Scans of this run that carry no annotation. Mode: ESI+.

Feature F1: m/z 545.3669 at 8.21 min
mz	111.0797	142.9417	226.9434	235.1659	239.1596	264.1741	271.1487	408.3357	457.2443	463.4008	464.3792	477.2395	523.9935	524.6771	528.9804	543.2957	543.4232	545.3611
INTENSITY	0.146	0.222	0.133	0.136	0.197	0.175	0.143	0.149	0.143	0.181	0.143	0.136	0.200	0.156	0.143	0.336	0.302	1.000

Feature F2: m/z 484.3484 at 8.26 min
mz	173.1526	173.9471	202.1141	214.1553	215.1637	226.9535	231.1938	240.1579	242.9977	243.1746	244.1843	289.2304	350.2739	371.2398	387.2747	430.3092	445.3061	481.3686
INTENSITY	0.454	0.454	0.546	1.000	0.433	0.433	0.505	0.423	0.423	0.443	0.546	0.619	0.485	0.433	0.505	0.464	0.629	0.546

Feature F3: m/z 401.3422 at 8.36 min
mz	81.9260	93.0701	95.0875	109.1063	145.0650	159.1234	163.1124	171.1369	183.1078	215.9534	243.1779	285.2497	359.1994	365.3247	375.3826	383.3137	399.2471	401.3437
INTENSITY	0.094	0.116	0.094	0.179	0.077	0.113	0.116	0.127	0.099	0.102	0.102	0.094	0.110	0.107	0.107	0.094	0.096	1.000

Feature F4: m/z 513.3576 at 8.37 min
mz	111.0691	123.0376	126.1477	128.9507	174.9274	217.1174	257.1913	259.0458	297.2171	298.2148	339.2301	348.2093	372.9066	429.2896	447.2552	465.9670	511.3253	513.3527
INTENSITY	0.292	0.384	0.285	0.305	0.285	0.556	0.404	0.265	1.000	0.437	0.252	0.292	0.265	0.338	0.252	0.311	0.695	0.920

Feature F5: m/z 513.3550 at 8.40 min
mz	123.0402	127.0524	140.1262	162.9036	297.2147	311.2415	355.2583	356.2624	397.2642	430.0362	447.3350	455.3178	494.4465	495.4444	505.0550	510.4996	510.8729	513.3534
INTENSITY	0.227	0.157	0.175	0.236	1.000	0.210	0.183	0.162	0.275	0.197	0.153	0.192	0.188	0.162	0.210	0.157	0.205	0.869

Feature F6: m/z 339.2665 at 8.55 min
mz	106.9114	156.1418	165.1568	189.0719	200.8564	202.0145	270.9809	273.1804	291.8309	296.1615	297.9796	299.1626	336.3745	337.1070	337.2511	339.2665
INTENSITY	0.222	0.160	0.101	0.017	0.229	0.115	0.122	0.097	0.035	0.094	0.108	0.122	0.115	0.097	0.069	1.000

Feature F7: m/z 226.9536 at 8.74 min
mz	113.0580	137.0103	139.1127	139.9920	158.9652	160.9586	161.9727	187.9082	211.1309
INTENSITY	0.461	0.225	0.304	0.451	1.000	0.245	0.206	0.137	0.363

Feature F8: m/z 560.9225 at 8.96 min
mz	115.1156	117.0886	132.8373	139.9541	173.1536	175.1311	185.1435	233.1704	266.8587	361.3439	369.2790	422.1519	439.1219	495.1204	495.2488	558.3187	558.9020	559.3942
INTENSITY	0.443	0.432	0.432	0.375	0.591	1.000	0.580	0.511	0.443	0.511	0.477	0.591	0.432	0.375	0.489	0.455	0.500	0.727

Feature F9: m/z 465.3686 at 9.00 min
mz	224.0976	226.9460	243.0096	243.9444	285.1649	369.1301	369.3710	402.7797	416.2557	435.3476	442.3144	446.1401	447.9285	457.7372	462.2877	463.3239	463.4181	465.3698
INTENSITY	0.042	0.040	0.026	0.044	0.037	0.043	0.035	0.040	0.032	0.042	0.048	0.032	0.034	0.040	0.011	0.027	0.035	1.000

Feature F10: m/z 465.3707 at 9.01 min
mz	158.9622	206.8893	226.9490	296.9257	326.8859	329.3699	339.9319	385.1811	388.4535	393.9607	406.6552	417.3565	431.1093	441.7658	463.2658	463.3340	463.3756	465.3700
INTENSITY	0.030	0.019	0.025	0.018	0.021	0.023	0.026	0.021	0.023	0.021	0.024	0.023	0.020	0.024	0.024	0.042	0.020	1.000

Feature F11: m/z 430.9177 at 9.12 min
mz	133.0738	158.9638	158.9680	194.9907	213.0002	225.1268	226.1013	226.9516	227.2615	227.9503	265.1386	294.9360	319.2346	362.9353	365.1337	428.3085	428.3497	429.3338
INTENSITY	0.045	0.064	0.087	0.061	0.055	0.050	0.055	1.000	0.043	0.068	0.069	0.120	0.071	0.066	0.083	0.052	0.071	0.191

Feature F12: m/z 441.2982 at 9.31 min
mz	198.9402	209.8803	214.2539	226.9596	243.0655	244.1652	374.3065	399.1729	438.4999	438.7845	439.2307	439.5185	441.2964
INTENSITY	0.207	0.276	0.338	0.234	0.152	0.097	0.214	0.228	0.276	0.228	0.166	0.159	1.000

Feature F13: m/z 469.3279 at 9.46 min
mz	100.0192	115.0348	226.9434	265.9757	268.1549	268.9638	329.1649	466.3755	466.5201	466.8184	467.2762	467.3174	467.3475	467.3948	467.7821	467.8123	469.3242
INTENSITY	0.035	0.229	0.135	0.141	0.182	0.218	0.129	0.212	0.171	0.165	0.194	0.241	0.171	0.135	0.265	0.359	1.000

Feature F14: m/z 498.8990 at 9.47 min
mz	158.9596	165.1111	226.9535	227.1983	227.9459	294.9383	312.2680	338.1260	356.9845	362.9234	429.3353	430.8997	435.2030	439.7947	459.4173	496.3801	497.2268	497.3799
INTENSITY	0.203	0.102	1.000	0.068	0.074	0.076	0.083	0.081	0.097	0.220	0.081	0.136	0.091	0.076	0.074	0.097	0.072	0.121

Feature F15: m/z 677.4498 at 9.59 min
mz	153.1151	228.9593	285.1850	404.9275	406.9573	455.4535	507.2354	571.4788	622.7964	640.4379	640.9467	648.1014	648.3649	654.4301	673.6210	674.4684	675.4586	677.4572
INTENSITY	0.178	0.203	0.212	0.203	0.195	0.183	0.178	0.249	0.162	0.208	0.170	0.178	0.237	0.199	0.166	0.183	0.245	1.000

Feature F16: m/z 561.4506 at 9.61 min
mz	173.0866	222.2300	352.7354	355.0792	372.2409	420.8969	448.8127	451.8410	491.8790	521.3970	537.0102	547.5122	558.3839	558.5035	558.8779	559.3712	559.5320	561.4507
INTENSITY	0.157	0.192	0.149	0.161	0.195	0.195	0.188	0.142	0.130	0.195	0.188	0.142	0.157	0.153	0.184	0.257	0.161	1.000

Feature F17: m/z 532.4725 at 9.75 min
mz	158.9624	226.9629	227.1200	227.9576	236.2350	290.7510	294.9437	399.4674	449.3240	465.1637	469.4963	496.8274	526.5745	529.3766	529.4276	530.4500	530.4821	532.4673
INTENSITY	0.123	0.234	0.119	0.136	0.149	0.234	0.132	0.217	0.170	0.132	0.153	0.183	0.119	0.174	0.145	0.166	0.179	1.000

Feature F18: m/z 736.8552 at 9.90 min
mz	158.9679	226.9540	294.9403	362.9221	430.9189	498.8996	566.8887	698.4752	698.9866	699.4862	699.6034	699.9828	700.4904	701.1144	702.8597	702.9645	724.2413	733.1221
INTENSITY	0.380	0.546	0.112	0.135	0.243	0.264	0.176	0.178	1.000	0.963	0.121	0.203	0.254	0.127	0.141	0.143	0.100	0.112

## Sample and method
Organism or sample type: Homo sapiens
MS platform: maXis
Preparation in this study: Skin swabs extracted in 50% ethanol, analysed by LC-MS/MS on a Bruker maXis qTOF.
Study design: Skin swab samples were collected from 17 facial spots of one volunteer every day for 10 days to map the skin surface chemistry over time. Beauty products used by the subject were also analysed to relate skin molecules to product exposure.
This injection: time: day 5; material: facial skin swab
Title: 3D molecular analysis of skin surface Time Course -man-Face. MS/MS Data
